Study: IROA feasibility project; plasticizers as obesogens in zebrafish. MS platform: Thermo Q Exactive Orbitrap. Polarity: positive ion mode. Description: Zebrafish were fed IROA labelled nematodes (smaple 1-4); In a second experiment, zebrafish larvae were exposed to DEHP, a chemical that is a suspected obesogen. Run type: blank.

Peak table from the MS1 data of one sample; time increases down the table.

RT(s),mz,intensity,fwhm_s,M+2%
854,433.988,1.8e4,3,-
855,259.189,3.2e4,3,-
855,383.204,2.3e4,2,-
855,272.257,2.0e4,3,-
855,546.401,4.0e4,4,-
855,281.172,1.9e4,3,-
855,89.506,3.5e4,3,-
855,335.217,2.3e4,5,-
856,325.236,2.8e4,3,-
856,283.262,1.1e5,3,-
856,265.252,2.3e4,2,-
856,434.465,1.9e4,3,-
857,90.507,3.1e4,2,-
857,163.075,1.0e5,3,-
857,365.135,8.2e4,3,-
857,97.076,5.2e4,1,-
857,343.154,4.1e4,3,-
858,233.190,6.7e4,3,-
858,218.153,6.1e4,3,-
858,265.178,1.6e4,3,-
858,281.247,4.2e4,3,-
858,251.200,3.9e4,3,-
858,83.056,2.7e4,10,-
858,433.979,1.6e4,5,-
858,502.371,4.9e4,5,-
858,321.239,3.6e4,3,-
858,253.142,2.0e4,3,-
859,89.506,3.4e4,20,-
859,107.070,2.3e4,3,-
859,278.269,9.0e4,3,-
859,295.227,4.3e4,4,-
859,253.215,3.1e4,3,-
859,271.227,2.9e4,3,-
859,164.930,2.2e4,130,-
861,314.304,1.6e4,2,-
861,291.229,1.2e5,3,-
861,286.273,5.4e4,3,-
861,90.507,3.1e4,4,-
861,283.262,5.9e4,3,-
862,195.174,6.0e4,3,-
862,177.164,3.4e4,3,-
862,251.164,3.0e4,3,-
862,702.535,1.8e4,5,-
862,349.158,1.8e4,11,-
862,83.056,2.5e4,3,-
862,325.236,3.0e4,3,-
862,350.303,2.7e4,3,-
863,463.300,2.8e4,4,-
863,328.321,2.4e4,6,-
863,380.335,2.0e4,4,-
863,600.467,1.9e4,3,-
863,458.346,8.3e4,5,-
863,90.507,2.9e4,4,-
863,293.174,1.7e4,5,-
864,81.520,1.3e5,1,-
864,269.211,3.3e4,3,-
864,286.236,3.2e4,3,-
864,291.194,2.5e4,3,-
865,503.376,1.7e4,5,-
865,658.507,3.6e4,5,-
866,85.076,4.1e4,1,-
866,81.520,1.3e5,1,-
866,224.183,2.6e4,3,-
866,397.295,3.1e4,4,-
866,225.184,2.6e4,36,-
866,281.247,2.5e4,4,-
866,311.164,2.1e4,2,-
867,414.322,1.2e5,4,-
867,419.278,6.1e4,4,-
867,316.320,5.6e4,4,-
867,299.200,4.3e4,2,-
867,241.215,3.9e4,41,-
867,91.028,3.1e4,8,-
867,556.441,2.3e4,3,-
867,321.239,2.0e4,3,-
867,300.289,5.2e4,5,-
867,310.309,6.6e4,3,-
868,328.320,4.9e4,3,-
868,265.252,4.1e4,3,-
868,81.520,1.3e5,3,-
868,350.303,6.5e4,3,-
868,272.258,2.5e4,3,-
868,329.325,1.9e4,4,-
868,311.313,1.6e4,3,-
868,227.200,5.4e4,14,-
868,277.214,1.7e4,5,-
869,221.153,5.2e4,3,-
869,119.086,3.2e4,3,-
870,614.484,7.5e4,6,-
870,415.208,3.2e4,5,-
870,242.248,1.7e4,3,-
870,227.127,4.3e4,4,-
871,375.251,9.1e4,4,-
871,512.413,3.6e4,3,-
871,71.085,1.6e4,4,-
871,81.520,1.2e5,4,-
871,85.076,4.6e4,1,-
872,90.507,3.5e4,8,-
872,253.215,3.3e4,5,-
872,271.226,2.8e4,3,-
872,273.184,5.9e4,3,-
872,161.096,5.8e4,3,-
872,272.294,2.1e4,5,-
872,307.189,1.6e4,11,-
872,318.205,2.5e4,2,-
873,325.236,1.8e4,2,-
873,553.426,1.6e4,4,-
874,570.456,1.2e5,6,7
874,341.266,3.1e4,4,-
874,328.320,4.6e4,3,-
874,319.282,4.0e4,3,-
874,233.190,2.4e4,3,-
874,310.309,7.2e4,3,-
874,350.303,5.8e4,3,13
874,84.058,5.1e4,36,-
874,336.309,2.9e4,5,-
874,177.127,1.9e4,3,-
874,207.080,1.7e4,3,-
874,81.521,1.0e5,7,-
874,85.076,5.5e4,1,-
874,207.174,3.3e4,3,-
874,373.198,2.9e4,3,-
874,285.242,2.6e4,6,-
874,351.215,2.1e4,3,-
875,221.153,8.5e4,3,-
875,286.309,2.6e4,5,-
875,408.236,1.8e4,2,-
875,239.236,2.4e4,9,-
876,468.388,6.4e4,3,-
876,265.252,3.1e4,3,-
876,83.041,3.3e4,31,-
876,183.174,2.3e4,10,-
876,374.196,2.1e4,7,-
876,105.033,3.0e4,7,-
876,376.253,1.8e4,4,-
876,121.065,1.8e4,9,-
876,331.223,5.6e4,4,-
876,183.101,3.1e4,4,-
876,279.232,2.5e4,4,-
877,366.138,8.4e4,7,-
877,388.212,4.4e4,7,-
877,319.223,2.4e4,3,-
877,297.241,1.0e5,3,-
877,326.267,2.9e4,4,-
877,83.042,2.4e4,4,-
878,91.027,2.1e4,1,-
878,531.385,2.5e4,4,-
878,434.464,2.5e4,3,-
878,403.247,1.2e5,7,-
878,443.238,8.7e4,7,-
878,509.404,2.5e4,4,-
878,125.096,2.0e4,9,-
878,272.258,1.8e4,3,-
878,90.507,2.8e4,7,-
878,290.232,2.1e4,2,-
879,273.206,8.5e4,3,-
879,295.188,5.0e4,3,-
879,83.056,2.4e4,2,-
880,85.076,6.6e4,1,-
880,83.056,2.8e4,4,-
880,387.213,2.2e4,3,-
880,424.363,9.6e4,3,-
880,89.506,3.0e4,12,-
880,407.337,2.4e4,2,-
880,256.263,1.7e4,5,-
880,429.317,3.4e4,3,-
881,299.257,8.1e4,8,-
881,223.096,2.8e4,5,-
881,321.239,2.4e4,3,-
882,81.520,8.6e4,2,-
882,83.080,3.3e4,24,-
882,110.522,2.8e4,14,-
882,487.357,5.2e4,6,-
882,465.378,4.4e4,5,-
882,212.053,4.5e4,4,-
883,89.008,1.7e4,5,-
883,310.200,2.9e4,3,-
883,344.184,1.9e4,3,-
884,324.217,1.1e5,3,-
884,81.520,1.0e5,2,-
884,91.054,7.4e4,3,-
884,358.200,5.1e4,3,-
884,317.115,3.0e4,3,-
884,351.099,2.9e4,3,-
884,289.236,2.0e4,3,-
884,857.206,1.6e4,15,-
884,190.050,9.9e4,3,-
884,135.101,2.6e4,3,-
884,121.028,2.3e4,3,-
884,311.218,1.9e4,2,-
884,300.261,1.8e4,6,-
884,220.596,1.6e4,2,-
884,228.269,9.1e4,5,-
884,283.262,4.6e4,4,-
884,292.283,2.9e4,3,-
884,441.223,1.9e4,2,-
884,71.085,1.7e4,5,-
884,83.040,3.4e4,12,-
885,81.520,7.5e4,3,-
885,363.308,7.2e4,3,-
